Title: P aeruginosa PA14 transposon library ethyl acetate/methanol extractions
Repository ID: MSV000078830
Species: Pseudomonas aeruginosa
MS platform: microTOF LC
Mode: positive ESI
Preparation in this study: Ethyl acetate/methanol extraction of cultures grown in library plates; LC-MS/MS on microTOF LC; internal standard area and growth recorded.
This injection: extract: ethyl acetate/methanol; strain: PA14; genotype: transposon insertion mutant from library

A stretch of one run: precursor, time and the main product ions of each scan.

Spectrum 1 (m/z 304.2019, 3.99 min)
158.0646(138);
159.0688(100);
175.0652(104);
176.0730(281);
184.0787(91);
188.0764(131);
198.0891(91);
286.1773(1000);
287.1893(269);
302.2099(113)

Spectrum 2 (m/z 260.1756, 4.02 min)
146.0619(109);
147.0703(227);
158.0613(106);
159.0705(1000);
162.0561(234);
172.0778(225);
175.0650(927);
176.0701(198);
186.0932(385);
188.0721(218)

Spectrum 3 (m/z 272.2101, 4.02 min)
159.0704(679);
160.0728(115);
168.0804(66);
172.0761(376);
173.0836(120);
175.0645(58);
184.0774(637);
185.0845(323);
186.0948(90);
270.1876(1000)

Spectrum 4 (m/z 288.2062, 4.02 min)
159.0667(441);
162.0548(299);
172.0777(358);
175.0632(1000);
176.0733(330);
184.0769(337);
185.0881(257);
186.0617(274);
188.0697(333);
286.1828(834)

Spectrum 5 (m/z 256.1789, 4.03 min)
147.0677(259);
159.0692(845);
172.0768(487);
173.0943(203);
175.0630(836);
184.0751(223);
185.0818(276);
186.0596(1000);
200.0750(152);
202.0905(144)

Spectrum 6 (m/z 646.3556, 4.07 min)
153.1190(35);
229.1528(41);
257.1795(51);
258.1875(108);
260.1674(1000);
261.1722(227);
262.1711(35);
409.1653(134);
410.1617(36);
437.1835(38)

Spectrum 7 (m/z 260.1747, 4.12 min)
146.0620(135);
147.0690(227);
159.0691(47);
172.0760(31);
175.0653(1000);
176.0691(120);
186.0551(81);
188.0728(235);
189.0768(78);
258.1810(85)

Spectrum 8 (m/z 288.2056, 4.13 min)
158.0610(204);
159.0684(1000);
172.0756(238);
174.0512(175);
175.0635(605);
184.0784(302);
186.0654(367);
188.0714(391);
198.0905(231);
286.1808(860)

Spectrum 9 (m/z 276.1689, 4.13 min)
159.0663(355);
160.0739(199);
173.0782(118);
175.0648(545);
186.0835(115);
188.0674(197);
202.0883(167);
273.2035(380);
274.1856(1000);
276.1665(132)

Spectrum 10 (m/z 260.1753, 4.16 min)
146.0610(111);
147.0685(221);
148.0726(27);
175.0645(1000);
176.0677(139);
186.0565(30);
188.0717(211);
189.0789(57);
258.1780(26)

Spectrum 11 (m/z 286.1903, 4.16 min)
158.0617(269);
159.0683(1000);
162.0567(605);
172.0706(249);
175.0644(862);
184.0717(921);
186.0819(261);
188.0730(407);
198.0899(727);
284.1967(755)

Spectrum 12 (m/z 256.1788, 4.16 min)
159.0700(567);
172.0770(406);
173.0871(181);
175.0636(1000);
184.0766(238);
185.0829(276);
186.0581(962);
188.0745(177);
189.0778(151);
200.0692(166)

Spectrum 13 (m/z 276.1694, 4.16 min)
123.0550(77);
146.0571(152);
159.0685(111);
175.0627(889);
176.0712(132);
186.0923(114);
188.0748(211);
189.0778(89);
273.2042(334);
274.1833(1000)

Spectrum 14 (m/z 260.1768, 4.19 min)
146.0619(158);
147.0700(254);
148.0726(24);
159.0681(30);
175.0658(1000);
176.0679(160);
186.0576(23);
188.0719(278);
189.0776(76);
258.1853(47)

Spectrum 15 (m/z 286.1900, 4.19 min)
159.0699(1000);
172.0731(342);
175.0664(454);
176.0708(204);
184.0779(313);
185.0834(388);
186.0636(327);
198.0914(543);
226.1217(234);
284.2052(327)

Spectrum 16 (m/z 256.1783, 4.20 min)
146.0618(141);
159.0696(1000);
160.0796(113);
172.0796(193);
175.0648(339);
184.0789(263);
185.0825(228);
186.0567(492);
188.0694(173);
200.0814(109)

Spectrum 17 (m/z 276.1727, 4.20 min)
147.0706(65);
158.0645(63);
159.0714(102);
160.0755(96);
172.0788(81);
175.0648(574);
188.0743(250);
202.0835(73);
273.2088(243);
274.1839(1000)

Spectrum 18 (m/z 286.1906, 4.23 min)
146.0605(304);
159.0669(1000);
172.0740(412);
175.0643(440);
183.0693(448);
184.0774(833);
186.0638(364);
188.0692(408);
198.0919(799);
199.0963(493)

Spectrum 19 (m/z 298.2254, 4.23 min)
159.0675(1000);
160.0726(167);
170.9205(99);
172.0761(726);
173.0855(104);
184.0772(167);
185.0849(179);
198.0889(394);
199.0930(119);
296.2043(125)

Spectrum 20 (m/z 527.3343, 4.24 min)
96.0857(85);
256.1628(108);
258.1879(283);
260.1644(252);
268.1705(76);
270.1844(1000);
271.1911(82);
272.2033(377);
289.0077(96);
357.1920(94)

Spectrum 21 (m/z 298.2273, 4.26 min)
159.0678(1000);
160.0773(189);
172.0767(543);
173.0847(233);
184.0741(208);
185.0763(140);
199.1021(111);
210.0869(98);
211.1044(86);
296.1987(160)

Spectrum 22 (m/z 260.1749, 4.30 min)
146.0618(131);
147.0680(163);
175.0638(1000);
176.0694(114);
186.0563(645);
187.0568(85);
188.0734(129);
189.0739(69);
200.0710(47);
258.1518(309)

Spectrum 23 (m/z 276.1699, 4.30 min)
147.0693(125);
159.0683(116);
160.0700(69);
161.0732(54);
172.0756(61);
175.0628(618);
176.0653(81);
188.0724(82);
273.2076(172);
274.1862(1000)

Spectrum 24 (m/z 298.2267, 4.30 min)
130.0641(123);
159.0699(1000);
160.0751(255);
172.0779(573);
173.0785(195);
186.0932(172);
200.1016(166);
210.0988(204);
236.7310(109);
296.2001(364)

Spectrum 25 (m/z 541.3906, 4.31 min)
162.0639(40);
237.8601(28);
261.1714(26);
270.1861(1000);
271.1907(146);
272.2014(605);
273.2058(49);
286.1886(41);
288.1956(30);
301.1453(43)

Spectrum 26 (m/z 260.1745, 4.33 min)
146.0599(143);
147.0662(193);
175.0635(1000);
176.0679(159);
186.0563(882);
187.0600(164);
188.0726(266);
189.0737(61);
200.0742(55);
258.1517(491)

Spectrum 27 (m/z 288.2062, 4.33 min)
159.0697(846);
162.0556(291);
172.0763(174);
175.0656(302);
176.0700(132);
184.0764(197);
186.0752(138);
188.0713(241);
198.0920(343);
286.1824(1000)

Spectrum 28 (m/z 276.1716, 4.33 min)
130.0669(55);
146.0600(83);
159.0699(141);
160.0721(161);
173.0764(62);
175.0637(582);
176.0724(59);
188.0712(149);
273.2078(404);
274.1893(1000)

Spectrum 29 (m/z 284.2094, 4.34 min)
158.0591(408);
159.0663(881);
160.0780(272);
162.0566(480);
172.0779(385);
175.0610(288);
184.0781(1000);
185.0825(426);
186.0598(509);
198.0964(876)

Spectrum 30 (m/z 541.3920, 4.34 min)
269.0062(25);
269.2990(22);
270.1880(1000);
271.1920(154);
272.2032(697);
273.2045(49);
284.2060(24);
286.1865(25);
298.6988(23)

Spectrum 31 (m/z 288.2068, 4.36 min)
158.0615(292);
159.0705(1000);
162.0546(349);
172.0768(261);
175.0631(497);
184.0754(491);
185.0830(251);
186.0840(376);
198.0925(309);
286.1834(982)

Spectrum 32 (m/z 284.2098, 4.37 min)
146.0596(259);
159.0700(1000);
172.0759(577);
175.0602(652);
183.0676(430);
184.0766(757);
185.0830(305);
198.0924(761);
199.0957(212);
212.1092(292)

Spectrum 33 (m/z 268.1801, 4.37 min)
158.0591(39);
159.0693(368);
160.0757(40);
168.0816(157);
170.0611(24);
172.0773(207);
184.0775(1000);
185.0851(648);
186.0922(170);
198.0916(111)

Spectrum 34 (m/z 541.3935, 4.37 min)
270.1869(1000);
271.1907(116);
272.2036(973);
273.2060(147);
286.1742(40);
466.3204(30);
479.1109(20)

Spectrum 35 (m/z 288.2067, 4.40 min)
159.0694(1000);
160.0717(180);
162.0557(228);
172.0762(235);
175.0635(481);
183.0709(153);
184.0770(361);
186.0848(260);
198.0922(235);
286.1834(498)

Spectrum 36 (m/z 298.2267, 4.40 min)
159.0708(1000);
160.0712(144);
172.0754(973);
173.0823(150);
184.0736(172);
185.0760(112);
212.1099(139);
215.1329(153);
254.1471(120);
296.2036(510)

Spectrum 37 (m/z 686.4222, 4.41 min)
162.0879(49);
255.1290(50);
270.1863(1000);
271.1889(325);
272.1996(765);
273.2106(50);
274.1891(97);
334.6737(49);
424.1419(68);
437.1932(137)

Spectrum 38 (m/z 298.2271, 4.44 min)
159.0690(766);
160.0773(257);
172.0764(1000);
173.0843(441);
184.0771(201);
185.0904(125);
186.0915(435);
198.0928(273);
200.1043(211);
296.2079(322)

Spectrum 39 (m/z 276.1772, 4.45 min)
146.0589(32);
147.0680(47);
159.0687(30);
160.0743(41);
175.0640(401);
176.0670(88);
188.0705(151);
189.0789(46);
273.2069(86);
274.1834(1000)

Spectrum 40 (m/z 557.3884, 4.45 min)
172.0801(82);
270.1877(895);
271.1908(166);
272.2009(1000);
273.2085(141);
284.1892(117);
286.1791(948);
287.2144(129);
288.1962(604);
377.3344(89)

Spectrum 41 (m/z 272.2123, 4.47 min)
159.0697(766);
160.0730(125);
168.0818(83);
172.0771(424);
173.0815(82);
175.0624(70);
184.0780(842);
185.0836(431);
186.0894(155);
270.1878(1000)

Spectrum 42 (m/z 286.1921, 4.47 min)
158.0602(198);
159.0694(1000);
160.0733(216);
162.0547(296);
172.0759(284);
175.0650(437);
184.0762(442);
185.0825(254);
198.0911(552);
284.2018(284)

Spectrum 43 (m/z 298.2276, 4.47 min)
159.0674(1000);
160.0744(286);
172.0754(838);
173.0813(100);
184.0739(175);
185.0871(51);
186.0926(176);
196.0769(58);
198.0950(91);
296.2034(236)

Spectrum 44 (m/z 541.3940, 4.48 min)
185.0861(49);
270.1864(1000);
271.1917(144);
272.2031(815);
273.2047(94);
286.1752(23)

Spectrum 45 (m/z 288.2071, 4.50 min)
146.0589(197);
147.0697(221);
159.0679(1000);
162.0534(260);
172.0772(290);
175.0638(950);
176.0698(149);
186.0627(499);
188.0725(328);
286.1856(547)

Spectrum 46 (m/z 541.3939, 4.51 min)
185.0830(25);
270.1876(1000);
271.1899(170);
272.2024(686);
273.2057(122)

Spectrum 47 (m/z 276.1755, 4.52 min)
159.0690(209);
160.0722(264);
161.0759(144);
172.0725(67);
173.0795(164);
174.0825(77);
175.0644(182);
176.0706(40);
273.2053(1000);
274.2016(835)

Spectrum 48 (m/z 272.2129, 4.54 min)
158.0601(29);
159.0704(1000);
160.0724(181);
168.0817(50);
172.0780(647);
173.0822(111);
184.0777(379);
185.0830(210);
186.0917(129);
270.1882(510)

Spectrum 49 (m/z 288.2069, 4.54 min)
147.0673(126);
159.0686(1000);
160.0727(89);
162.0565(308);
172.0785(191);
175.0643(718);
176.0674(110);
186.0843(288);
188.0724(189);
286.1874(295)

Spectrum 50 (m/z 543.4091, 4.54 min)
270.1866(193);
271.1898(41);
272.2028(1000);
273.2046(150)

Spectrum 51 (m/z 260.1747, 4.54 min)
130.0667(173);
146.0603(322);
147.0684(210);
175.0630(1000);
176.0652(380);
186.0572(149);
187.0583(166);
188.0674(397);
238.0958(173);
258.1484(217)

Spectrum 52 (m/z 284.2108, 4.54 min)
146.0607(260);
147.0702(116);
159.0663(448);
160.0800(176);
172.0777(246);
175.0627(1000);
184.0735(250);
186.0592(724);
188.0704(216);
198.0916(160)

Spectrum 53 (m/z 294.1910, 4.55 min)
159.0697(1000);
172.0766(369);
183.0681(365);
184.0787(241);
185.0813(203);
186.0980(274);
196.0735(332);
198.0958(295);
210.0912(212);
225.1088(270)

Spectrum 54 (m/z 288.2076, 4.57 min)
158.0631(102);
159.0698(1000);
160.0715(120);
162.0573(257);
172.0760(218);
175.0651(451);
176.0695(111);
186.0872(293);
188.0714(107);
286.1875(97)

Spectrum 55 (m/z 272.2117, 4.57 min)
159.0694(1000);
160.0744(130);
172.0766(419);
173.0832(122);
175.0647(58);
184.0777(282);
185.0838(184);
186.0742(34);
198.0938(58);
270.1883(603)

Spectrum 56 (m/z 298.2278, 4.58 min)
159.0694(1000);
160.0724(81);
172.0768(741);
173.0819(203);
183.0698(68);
184.0783(142);
185.0879(55);
186.0919(93);
198.0929(108);
296.2028(257)

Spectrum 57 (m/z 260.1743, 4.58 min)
118.0654(96);
133.0570(80);
146.0599(203);
147.0669(225);
175.0639(1000);
186.0594(196);
188.0731(312);
189.0831(96);
200.1017(121);
258.1578(84)

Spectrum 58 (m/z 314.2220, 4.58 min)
146.0614(365);
159.0710(1000);
160.0705(406);
162.0527(276);
172.0754(717);
173.0839(244);
175.0635(608);
184.0759(394);
185.0851(285);
188.0697(471)

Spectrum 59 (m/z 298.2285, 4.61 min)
159.0699(1000);
160.0727(116);
172.0770(744);
173.0823(242);
183.0718(66);
184.0763(81);
186.0907(110);
198.0916(76);
210.0929(77);
296.2046(145)

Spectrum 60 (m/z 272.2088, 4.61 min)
159.0677(997);
160.0711(157);
168.0843(92);
172.0751(486);
173.0816(73);
175.0643(423);
184.0761(625);
185.0854(442);
186.0622(317);
270.1868(1000)

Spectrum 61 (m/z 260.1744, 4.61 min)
133.0544(93);
146.0598(185);
147.0689(282);
175.0652(1000);
176.0679(101);
186.0625(293);
187.0583(112);
188.0699(244);
189.0800(155);
258.1520(151)

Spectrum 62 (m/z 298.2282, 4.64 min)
159.0693(1000);
160.0730(72);
172.0763(703);
173.0838(193);
183.0687(45);
184.0765(91);
186.0934(93);
198.0940(82);
210.0913(62);
296.2041(222)

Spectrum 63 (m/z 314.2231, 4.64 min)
158.0582(181);
159.0664(1000);
160.0758(156);
162.0536(222);
172.0756(347);
175.0615(174);
184.0789(234);
186.0951(143);
225.0432(158);
296.1993(146)

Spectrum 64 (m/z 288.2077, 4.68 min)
146.0624(84);
147.0667(157);
159.0686(113);
175.0645(1000);
176.0678(152);
186.0567(466);
187.0597(57);
188.0737(229);
189.0780(78);
286.1895(340)

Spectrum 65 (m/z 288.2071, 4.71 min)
146.0609(112);
147.0691(202);
175.0646(1000);
176.0673(128);
186.0568(521);
187.0622(56);
188.0713(354);
189.0778(50);
202.0873(46);
286.1848(585)

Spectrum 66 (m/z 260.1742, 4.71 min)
145.1723(76);
147.0718(171);
159.0673(97);
175.0647(1000);
176.0892(53);
186.0526(118);
188.0709(405);
189.0816(51);
200.1014(89);
258.1493(82)

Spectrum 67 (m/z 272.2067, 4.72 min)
146.0646(316);
159.0719(851);
168.0785(206);
172.0779(407);
175.0635(833);
184.0768(1000);
185.0787(587);
189.9901(181);
198.0958(200);
270.1853(619)

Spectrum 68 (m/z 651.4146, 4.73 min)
85.0629(72);
135.1194(150);
153.0580(127);
153.1270(1000);
154.1212(86);
171.1391(673);
172.1372(107);
189.1464(70);
190.1482(69);
293.1378(86)

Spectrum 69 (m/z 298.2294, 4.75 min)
158.0599(41);
159.0699(1000);
160.0735(161);
172.0780(938);
173.0822(219);
184.0775(104);
185.0853(40);
186.0912(92);
198.0933(80);
296.2038(146)

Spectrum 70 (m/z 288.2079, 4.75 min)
146.0613(191);
147.0683(139);
159.0688(85);
175.0642(1000);
176.0680(163);
186.0573(744);
187.0613(93);
188.0729(357);
189.0808(111);
286.1879(676)

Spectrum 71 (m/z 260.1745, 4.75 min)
104.0539(108);
134.0585(88);
146.0603(92);
147.0670(375);
175.0642(1000);
176.0720(238);
184.0775(121);
186.0687(125);
187.0582(162);
258.1521(233)

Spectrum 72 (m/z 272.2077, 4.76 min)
81.0666(270);
159.0691(1000);
160.0737(204);
174.0856(198);
175.0625(395);
176.0690(216);
184.0774(898);
185.0859(557);
186.0801(293);
270.1899(904)

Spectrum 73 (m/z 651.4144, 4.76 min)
71.0500(136);
135.1195(387);
153.1287(1000);
154.1316(229);
171.1393(900);
172.1378(359);
189.1499(209);
239.1021(109);
257.1090(109);
293.1284(183)

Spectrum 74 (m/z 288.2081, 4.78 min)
146.0607(91);
147.0707(187);
175.0654(1000);
176.0685(158);
186.0565(332);
187.0597(60);
188.0726(361);
189.0768(108);
202.0883(50);
286.1867(369)

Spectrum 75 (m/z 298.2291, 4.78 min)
159.0699(1000);
160.0747(258);
172.0782(841);
173.0850(210);
184.0789(156);
185.0842(92);
186.0922(74);
198.0931(82);
210.0917(127);
296.2020(418)

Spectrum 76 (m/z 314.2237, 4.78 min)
158.0614(215);
159.0677(1000);
160.0750(221);
172.0772(470);
175.0629(413);
184.0767(216);
188.0735(287);
198.0937(196);
202.0863(143);
312.2316(300)

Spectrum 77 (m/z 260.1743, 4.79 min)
104.0476(65);
146.0588(138);
147.0682(178);
148.0784(89);
175.0649(1000);
176.0753(82);
186.0560(138);
188.0727(116);
189.0866(69);
219.1343(65)

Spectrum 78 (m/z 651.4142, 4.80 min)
111.0496(66);
135.1187(142);
147.0655(79);
153.1293(884);
154.1327(155);
159.0676(74);
171.1389(1000);
172.1397(126);
189.1482(71);
293.1261(109)

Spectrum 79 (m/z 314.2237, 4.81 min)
158.0625(265);
159.0694(1000);
160.0759(259);
162.0570(361);
172.0771(589);
175.0639(725);
176.0708(239);
184.0781(321);
188.0741(300);
296.2022(302)

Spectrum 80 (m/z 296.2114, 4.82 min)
159.0681(1000);
172.0772(776);
183.0678(250);
184.0776(536);
185.0834(308);
198.0935(228);
210.0926(479);
211.0954(248);
212.1086(226);
224.1089(200)

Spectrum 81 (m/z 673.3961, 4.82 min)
169.0468(188);
175.0450(168);
211.1305(171);
315.1078(756);
357.1850(151);
381.2644(1000);
382.2615(194);
503.2464(276);
527.3207(526);
528.3306(164)

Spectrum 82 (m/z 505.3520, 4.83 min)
83.0878(60);
109.1006(71);
111.1157(90);
135.1208(171);
136.1182(67);
153.1295(1000);
154.1329(119);
171.1371(333);
176.0753(57);
189.1480(117)

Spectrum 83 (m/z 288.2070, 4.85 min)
146.0603(140);
147.0691(147);
174.0535(69);
175.0649(931);
176.0697(103);
186.0555(1000);
187.0594(134);
188.0729(391);
202.0865(67);
286.1832(903)

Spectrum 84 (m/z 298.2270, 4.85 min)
159.0686(1000);
160.0746(241);
172.0779(783);
173.0835(379);
184.0780(828);
185.0813(485);
186.0923(239);
198.0906(232);
210.0931(181);
296.2011(390)

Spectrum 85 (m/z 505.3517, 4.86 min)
111.0801(120);
135.1179(226);
153.1288(1000);
155.1292(88);
171.1358(343);
172.1394(122);
189.1480(141);
204.1067(85);
224.0586(101);
238.1061(96)

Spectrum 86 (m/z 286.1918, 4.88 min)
146.0608(111);
147.0684(50);
174.0582(64);
175.0645(545);
186.0573(1000);
187.0608(98);
188.0714(234);
200.0698(81);
201.0801(56);
202.0874(70)

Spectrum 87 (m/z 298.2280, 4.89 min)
159.0692(1000);
160.0759(143);
168.0824(100);
172.0760(574);
184.0767(843);
185.0840(635);
186.0919(341);
198.0945(117);
210.0904(161);
296.2044(297)

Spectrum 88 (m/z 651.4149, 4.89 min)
83.0472(90);
135.1168(213);
153.1283(1000);
154.1288(115);
171.1404(688);
172.1433(101);
189.1519(169);
239.0929(161);
257.1056(128);
275.1234(105)

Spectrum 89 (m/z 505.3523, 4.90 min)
85.0279(84);
93.0648(90);
95.0848(146);
107.0862(148);
111.1205(101);
135.1160(269);
153.1269(1000);
171.1451(263);
222.0691(81);
337.2799(126)

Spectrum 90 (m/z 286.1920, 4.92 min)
146.0611(73);
147.0703(55);
175.0642(365);
176.0683(40);
186.0569(1000);
187.0600(84);
188.0730(100);
200.0731(44);
201.0793(60);
202.0884(79)

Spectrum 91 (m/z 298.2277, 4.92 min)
159.0701(810);
168.0819(111);
172.0768(614);
173.0821(103);
184.0775(1000);
185.0846(631);
186.0885(168);
198.0937(143);
210.0936(93);
296.2058(168)

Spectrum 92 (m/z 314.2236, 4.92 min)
159.0697(795);
160.0733(237);
172.0762(286);
174.0566(185);
175.0646(1000);
176.0659(168);
186.0657(213);
188.0718(475);
202.0903(161);
312.2330(582)

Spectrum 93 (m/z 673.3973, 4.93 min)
168.0330(143);
169.0453(198);
211.1279(192);
315.1058(1000);
357.1913(266);
381.2638(902);
382.2605(384);
503.2444(510);
527.3143(338);
528.3254(209)

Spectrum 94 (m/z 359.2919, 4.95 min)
79.0505(109);
93.0672(133);
107.0846(255);
108.0910(90);
111.0734(92);
135.1161(427);
153.1284(1000);
171.1405(136);
271.1222(109);
301.1494(106)

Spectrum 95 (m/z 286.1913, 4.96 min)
146.0621(92);
147.0699(44);
174.0561(74);
175.0649(424);
186.0565(1000);
187.0596(99);
188.0707(196);
189.0732(35);
200.0718(75);
202.0861(66)

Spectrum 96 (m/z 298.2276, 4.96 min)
159.0690(1000);
168.0846(158);
172.0772(415);
173.0851(136);
184.0773(943);
185.0852(606);
186.0910(283);
198.0986(123);
199.0961(88);
210.0934(100)

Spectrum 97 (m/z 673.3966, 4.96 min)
211.1324(151);
315.1078(845);
316.1100(125);
333.1187(123);
357.1879(140);
381.2618(1000);
382.2640(171);
503.2505(209);
527.3166(429);
528.3140(140)

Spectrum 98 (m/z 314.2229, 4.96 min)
146.0611(415);
159.0688(872);
172.0790(460);
174.0569(263);
175.0650(1000);
184.0783(261);
186.0658(263);
188.0725(769);
198.0928(212);
312.2296(643)

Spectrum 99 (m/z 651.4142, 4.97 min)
85.0276(59);
111.0771(71);
135.1174(215);
153.0549(38);
153.1290(1000);
154.1329(79);
171.1389(731);
172.1438(49);
189.1508(68);
239.0936(117)

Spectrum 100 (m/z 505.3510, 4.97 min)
97.0629(132);
107.0775(57);
113.1045(79);
135.1196(126);
136.1171(60);
153.1293(1000);
154.1336(194);
171.1395(539);
178.0344(71);
179.1076(68)
